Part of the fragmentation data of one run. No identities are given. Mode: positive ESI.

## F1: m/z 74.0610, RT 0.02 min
51.3504 16
55.0553 81
56.0506 158
57.0346 83
57.0584 24
58.0299 22
69.5223 15
69.9165 15
70.3212 18
72.0816 203
74.0611 999

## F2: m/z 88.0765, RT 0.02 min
70.0663 463
72.0818 609
73.0852 36
75.9302 36
88.0766 999

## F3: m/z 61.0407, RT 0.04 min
59.0615 34
61.0407 999

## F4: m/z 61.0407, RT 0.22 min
59.0615 15
61.0407 999

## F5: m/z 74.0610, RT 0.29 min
55.0554 70
56.0506 147
57.0346 27
57.0584 17
58.0300 17
61.8024 18
65.7679 16
72.0817 128
74.0611 999

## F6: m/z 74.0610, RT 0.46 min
52.9928 16
55.0554 80
56.0506 131
57.0346 24
58.0299 30
59.4015 19
72.0817 159
74.0610 999

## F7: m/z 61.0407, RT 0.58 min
59.0615 13
61.0407 999

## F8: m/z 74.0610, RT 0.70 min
55.0552 93
56.0505 135
57.0345 25
57.0711 23
72.0818 163
74.0610 999

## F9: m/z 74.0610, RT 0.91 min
51.8082 15
51.9963 20
55.0552 51
55.7299 19
56.0506 186
57.0345 38
57.0456 17
57.0582 24
57.0707 29
58.0299 23
58.3636 18
61.0101 19
64.7405 17
70.4122 20
72.0818 176
74.0610 999

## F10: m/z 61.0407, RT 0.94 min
59.0614 15
61.0407 999

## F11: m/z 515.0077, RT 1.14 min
104.9931 720
186.9126 35
186.9962 999
187.9995 43
268.9160 82
268.9991 190

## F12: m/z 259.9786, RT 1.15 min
124.9380 22
158.0305 999
159.0333 31
164.9307 113
177.0613 35
259.9788 147

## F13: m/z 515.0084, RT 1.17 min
104.9931 799
105.9967 12
186.9137 13
186.9962 999
187.9988 46
214.0074 184
258.8461 11
268.9147 67
268.9987 132
270.0020 13
271.9670 86
288.8615 14
296.0108 123
333.7636 12
359.9799 15
372.0167 14
377.9294 16
383.2410 12
391.0095 12

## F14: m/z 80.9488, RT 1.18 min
58.9989 47
71.0301 337
80.9488 999

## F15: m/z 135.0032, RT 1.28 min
62.9828 114
89.9339 56
116.0708 53
135.0037 999

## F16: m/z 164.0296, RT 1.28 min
62.9828 629
76.9604 10
80.9488 86
82.9458 38
118.0799 72
120.0038 999
120.0807 14
121.0168 13
148.9649 61
160.0637 12
162.1128 63
164.0298 546

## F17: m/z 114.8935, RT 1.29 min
70.0662 999
86.0722 31
112.8963 15
114.8936 36

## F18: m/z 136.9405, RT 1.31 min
64.9983 377
90.0953 668
91.0551 643
93.0704 545
97.8797 378
100.9372 380
121.0088 501
122.1389 408
131.8966 458
135.0040 999

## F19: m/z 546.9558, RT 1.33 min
92.0411 18
92.0458 11
104.9931 60
109.9211 12
120.9669 194
134.0192 11
135.0036 365
136.0071 11
136.9409 814
138.9390 62
160.0350 999
161.0382 54
164.0296 110
170.8811 11
176.0090 48
176.0408 39
186.9959 61
191.0402 14
202.9702 280
217.0065 10
218.9440 170
219.0839 276
242.0380 15
268.9988 16
284.9732 57
297.0792 12
299.0090 15
301.0779 20
302.0461 41
323.9579 16
324.0406 20

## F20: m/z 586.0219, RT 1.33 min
160.0350 394
161.0381 11
176.0090 999
176.0409 225
177.0120 55
178.0071 29
195.9978 10
200.0417 25
242.0379 26
257.9781 22
258.0132 31
258.0447 39
277.9997 35
324.0424 31
340.0162 19

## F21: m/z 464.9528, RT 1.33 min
104.9929 65
120.9668 127
126.9345 10
135.0035 337
136.0064 20
136.9409 999
137.9440 17
138.9393 96
150.9767 13
159.0498 14
160.0349 896
161.0375 20
164.0299 128
176.0085 40
176.0410 69
186.9957 18
191.0411 45
192.0157 19
200.0414 16
202.9709 85
218.9441 81
219.0837 271
228.0380 13
301.0758 15
302.0477 79
302.0779 14

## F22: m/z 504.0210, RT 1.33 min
134.0201 20
160.0349 225
174.0144 17
176.0090 999
176.0412 282
177.0124 51
177.0255 18
178.0074 23
195.9966 11
200.0419 30
228.0375 11
257.9788 23
258.0440 11
277.9992 11

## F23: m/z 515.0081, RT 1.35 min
104.1079 21
104.9931 566
106.9338 18
160.0349 387
176.0088 78
186.9962 999
187.9993 30
200.0429 32
268.9986 158
272.0022 16
291.0917 33
295.0644 17
297.0799 38
338.9850 20
351.0526 24
374.0364 36
378.2516 18
414.0163 99

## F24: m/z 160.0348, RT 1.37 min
82.9990 20
101.0092 293
102.0099 27
103.0067 14
119.0195 999
120.0203 109
121.0169 65
137.0302 163
138.0314 16
139.0280 14
142.0354 34
143.0305 13
160.0349 279

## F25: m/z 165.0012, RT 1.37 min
52.0549 15
62.9828 65
101.0092 164
102.0095 19
102.0722 20
103.0067 111
118.0797 521
119.0195 624
120.0036 74
120.0203 71
120.0814 139
121.0170 395
121.9757 18
124.0247 223
129.0817 15
137.0301 119
139.0040 18
139.0272 72
142.0356 999
143.0367 143
144.0329 35
148.9646 22
160.0460 135
163.0267 32

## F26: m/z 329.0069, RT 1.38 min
76.0226 49
98.0222 50
104.9931 373
151.0486 67
152.0325 217
167.0438 51
175.0391 87
184.0049 91
191.0445 53
201.0312 999
205.0605 53
227.0336 218
229.0498 241
237.0314 186
240.0854 42
245.0442 381
251.0655 48
255.0441 179
256.0255 120
258.0771 57
266.0630 83
268.0609 171
273.0430 183
278.0754 172
279.0580 87
284.0546 51
285.0524 708
286.0753 83
291.0508 86
294.0413 46
296.0797 65
302.0663 52
304.0824 43
312.0619 569
313.0468 645
314.0507 44

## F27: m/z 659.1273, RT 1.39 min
53.8950 11
68.9018 12
92.0425 18
100.0216 12
112.8799 12
201.0320 50
223.0133 151
236.8648 13
248.1032 13
295.0197 13
301.0412 24
313.0436 17
318.0548 12
330.0736 249
331.0775 17
334.0322 106
335.0305 73
352.0448 999
353.0453 225
354.0418 77
370.0536 669
371.0550 172
372.0504 25
468.0920 13
496.0838 95
497.0813 16
506.0682 16
513.0464 57
530.0675 60
531.0646 60
532.0661 16
548.0807 53
557.7307 15
581.7455 13

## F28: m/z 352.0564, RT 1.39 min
92.0444 36
120.0034 189
174.0135 86
189.0256 112
205.9869 307
209.0384 239
213.0255 43
223.0131 999
227.0404 107
238.9682 36
239.0401 87
249.0155 374
250.0168 106
259.0141 33
263.0490 42
267.0267 180
273.0468 45
274.0658 57
277.0274 86
278.0074 42
288.0451 47
289.0410 128
290.0410 102
295.0215 661
296.0232 106
297.0193 98
300.0566 39
301.0410 460
307.0343 202
308.0538 92
310.9913 50
318.0559 124
326.0636 89
334.0333 666
335.0297 561
336.0308 157

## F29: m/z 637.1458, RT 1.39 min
76.0225 29
92.0444 10
162.0221 38
175.0390 11
179.0489 95
201.0314 37
215.0495 17
227.0336 27
229.0487 12
233.0597 28
245.0442 45
266.0642 11
268.0604 30
270.0949 12
273.0395 47
284.0733 13
286.0718 13
290.0795 79
304.0811 15
308.0913 42
312.0504 135
313.0506 60
314.0475 17
330.0619 833
331.0630 158
332.0583 63
348.0718 999
349.0340 12
349.0730 181
350.0711 64
366.0797 49

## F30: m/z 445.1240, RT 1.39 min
52.0043 12
152.0570 76
175.0384 14
220.0434 20
224.7418 11
227.0331 25
229.0486 14
245.0445 70
266.0612 22
268.0594 56
270.0602 12
273.0388 52
274.0404 14
284.0741 25
286.0700 21
289.2379 13
291.0504 17
304.0836 19
312.0511 212
313.0506 28
314.0515 21
330.0209 19
330.0614 879
330.1019 22
331.0625 169
332.0595 62
348.0717 999
349.0741 196
350.0706 103
358.0437 14
366.0815 50
368.0081 13
378.9849 17
400.8944 12
404.0304 22

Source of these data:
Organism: Homo sapiens
Acquired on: Q Exactive
Study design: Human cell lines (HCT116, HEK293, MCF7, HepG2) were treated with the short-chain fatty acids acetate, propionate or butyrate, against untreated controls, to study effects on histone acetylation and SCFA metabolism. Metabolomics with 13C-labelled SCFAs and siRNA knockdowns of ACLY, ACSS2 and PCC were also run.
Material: cultured cells
Study: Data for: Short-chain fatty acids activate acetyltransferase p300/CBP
